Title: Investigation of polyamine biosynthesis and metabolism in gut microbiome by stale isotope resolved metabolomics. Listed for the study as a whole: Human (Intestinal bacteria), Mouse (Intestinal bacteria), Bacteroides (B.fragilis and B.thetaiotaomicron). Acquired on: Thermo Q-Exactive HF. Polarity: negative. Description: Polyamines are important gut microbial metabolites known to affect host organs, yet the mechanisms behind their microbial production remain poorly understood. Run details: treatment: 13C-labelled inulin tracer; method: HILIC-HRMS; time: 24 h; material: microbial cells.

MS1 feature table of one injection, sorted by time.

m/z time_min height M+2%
135.9425 0.58 6.0e5 -
91.0197 0.59 7.9e6 2
116.9570 0.59 2.1e6 -
115.0739 0.59 1.8e6 -
75.0065 0.59 1.2e6 -
122.9651 0.59 1.0e6 -
138.9389 0.59 6.9e5 -
166.9549 0.59 4.6e5 -
239.0570 0.59 3.9e5 -
92.0193 0.59 3.6e5 -
146.9634 0.59 9.2e5 -
143.1052 0.59 5.8e5 -
298.0433 0.60 4.7e5 -
165.0383 0.61 1.4e6 -
59.0118 0.61 7.3e5 -
121.0270 0.61 7.1e5 -
144.9729 0.61 5.4e5 -
100.9832 0.61 5.1e6 -
101.0584 0.61 3.0e6 -
116.9571 0.61 2.0e6 -
68.9935 0.61 1.9e6 -
115.0740 0.61 1.9e6 -
61.9943 0.61 1.5e6 -
87.0428 0.61 9.6e5 -
93.0322 0.61 9.0e5 -
160.9468 0.61 4.3e5 -
112.9831 0.61 4.0e5 -
115.0012 0.61 4.0e5 -
73.0272 0.61 3.8e5 -
59.0118 0.64 4.7e5 -
297.0443 0.64 2.3e6 -
121.0270 0.64 6.9e5 -
143.1052 0.64 6.3e5 -
116.9571 0.65 1.2e6 -
144.9729 0.65 4.7e5 -
140.9756 0.65 3.9e5 -
68.9935 0.65 1.5e6 -
146.9634 0.65 1.0e6 -
93.0322 0.65 6.4e5 -
61.9862 0.66 6.2e6 -
65.0124 0.67 1.4e6 -
184.9653 0.67 4.1e5 -
87.0429 0.68 5.0e5 -
61.9862 0.69 8.1e6 -
100.9832 0.69 4.8e6 1
116.9571 0.69 1.3e6 -
93.0322 0.69 7.6e5 -
122.9651 0.69 6.7e5 -
68.9935 0.71 1.0e6 -
157.1208 0.71 4.6e5 -
143.1052 0.71 6.7e5 -
115.0740 0.72 1.4e6 -
167.9944 0.72 1.3e6 -
140.9756 0.72 3.9e5 -
59.0118 0.74 5.8e5 2
61.9862 0.75 8.1e6 -
100.9832 0.75 4.6e6 -
65.0124 0.75 2.7e6 -
115.0740 0.75 1.6e6 -
68.9935 0.75 1.5e6 -
116.9571 0.75 1.3e6 -
116.9261 0.75 1.0e6 -
59.0118 0.75 9.2e5 1
93.0322 0.75 7.8e5 -
87.0428 0.75 7.7e5 -
144.9729 0.75 5.5e5 -
121.0270 0.77 6.7e5 -
61.9863 0.79 6.9e6 -
59.0118 0.79 8.4e5 -
144.9729 0.79 4.4e5 -
135.9425 0.80 3.7e5 -
61.9862 0.83 6.5e6 -
59.0118 0.83 9.4e5 -
85.0020 0.83 3.9e5 -
146.9634 0.83 1.0e6 -
122.9651 0.86 3.7e5 -
61.9862 0.90 5.5e6 -
116.9572 0.90 6.3e5 -
93.0322 0.91 6.5e5 -
100.9832 0.92 2.9e6 -
101.0584 0.92 2.2e6 -
68.9935 0.92 1.4e6 -
115.0740 0.92 1.4e6 -
59.0118 0.92 8.2e5 -
61.9862 0.93 4.4e6 -
65.0124 0.93 2.1e6 -
59.0118 0.96 6.7e5 -
61.9862 0.97 4.9e6 -
87.0428 0.97 6.1e5 -
100.9832 0.98 2.3e6 -
101.0584 0.98 1.8e6 -
68.9935 0.98 1.3e6 -
61.9943 0.98 6.8e5 -
116.9571 0.98 5.5e5 -
101.0584 1.00 1.7e6 -
61.9862 1.01 4.7e6 -
167.9944 1.01 1.3e6 -
121.0270 1.01 5.9e5 -
59.0118 1.01 5.6e5 -
93.0322 1.01 5.2e5 -
146.9634 1.01 8.2e5 -
116.9261 1.03 5.9e5 -
65.0124 1.04 2.7e6 -
101.0584 1.04 1.7e6 -
115.0740 1.04 1.4e6 -
121.0270 1.04 6.2e5 -
100.9832 1.04 2.2e6 -
165.0383 1.04 1.4e6 -
87.0428 1.04 5.6e5 -
93.0322 1.04 5.2e5 -
143.1052 1.05 7.1e5 -
61.9862 1.08 4.1e6 -
101.0584 1.08 1.5e6 -
146.9634 1.08 7.8e5 -
116.9573 1.08 3.8e5 -
143.1054 1.11 4.5e5 -
62.9952 1.14 4.0e5 -
65.0124 1.14 2.5e6 -
100.9832 1.14 1.8e6 -
101.0584 1.14 1.8e6 -
68.9935 1.14 1.5e6 -
116.9261 1.14 4.7e5 -
87.0428 1.14 4.7e5 -
93.0322 1.15 4.9e5 -
62.9952 1.15 3.7e5 -
115.0740 1.16 1.4e6 -
146.9634 1.16 7.3e5 -
65.0124 1.19 2.5e6 -
61.9944 1.22 4.4e5 -
101.0584 1.24 2.3e6 -
166.9969 1.24 4.5e5 -
116.9571 1.24 4.5e5 -
65.0124 1.25 3.2e6 -
100.9832 1.25 2.2e6 -
68.9935 1.25 2.0e6 -
91.0197 1.25 2.0e6 -
87.0428 1.25 6.6e5 -
167.9944 1.26 2.1e6 -
165.0383 1.26 1.3e6 -
143.1052 1.26 6.2e5 -
116.9260 1.26 4.2e5 -
166.0517 1.26 3.8e5 -
101.0584 1.27 2.1e6 -
115.0740 1.27 1.5e6 -
121.0270 1.27 6.9e5 -
87.0428 1.27 6.6e5 -
194.0020 1.27 5.4e5 -
166.9984 1.27 5.1e5 -
334.9917 1.27 4.1e5 -
166.9843 1.27 4.0e5 -
212.9966 1.27 3.7e5 -
61.9863 1.28 3.4e6 -
91.0197 1.30 1.2e6 -
65.0124 1.31 3.1e6 -
100.9832 1.31 1.9e6 -
101.0584 1.31 1.8e6 -
68.9935 1.31 1.8e6 -
116.9571 1.31 4.5e5 -
59.0118 1.32 8.5e5 -
209.9969 1.33 3.1e6 -
68.9935 1.33 1.6e6 -
115.0740 1.33 1.4e6 -
61.9944 1.33 4.3e5 -
61.9944 1.34 4.9e5 -
165.0383 1.34 1.4e6 -
61.9862 1.36 3.8e6 -
146.9634 1.36 7.5e5 -
93.0322 1.36 4.4e5 -
91.0197 1.36 1.4e6 -
62.9952 1.36 3.9e5 -
115.0740 1.37 1.4e6 -
121.0270 1.37 6.7e5 -
68.9936 1.38 1.5e6 -
93.0322 1.38 4.9e5 -
115.0740 1.40 1.1e6 -
65.0124 1.42 2.6e6 -
100.9832 1.42 1.4e6 -
146.9636 1.42 6.0e5 -
68.9935 1.44 1.5e6 -
101.0584 1.44 1.5e6 -
115.0740 1.44 1.2e6 -
59.0118 1.44 9.8e5 -
91.0197 1.44 1.0e6 -
100.9832 1.47 1.6e6 -
65.0124 1.48 3.5e6 -
115.0740 1.48 1.4e6 -
165.0383 1.48 1.1e6 -
93.0322 1.48 5.8e5 -
91.0197 1.49 1.8e6 -
59.0118 1.49 7.3e5 -
167.9944 1.51 1.8e6 -
61.9863 1.52 3.1e6 -
68.9935 1.52 1.8e6 -
101.0584 1.52 1.7e6 -
146.9634 1.52 6.6e5 -
87.0428 1.52 5.3e5 -
115.0740 1.54 1.0e6 -
101.0584 1.55 1.4e6 -
68.9936 1.55 1.4e6 -
100.9832 1.55 1.2e6 -
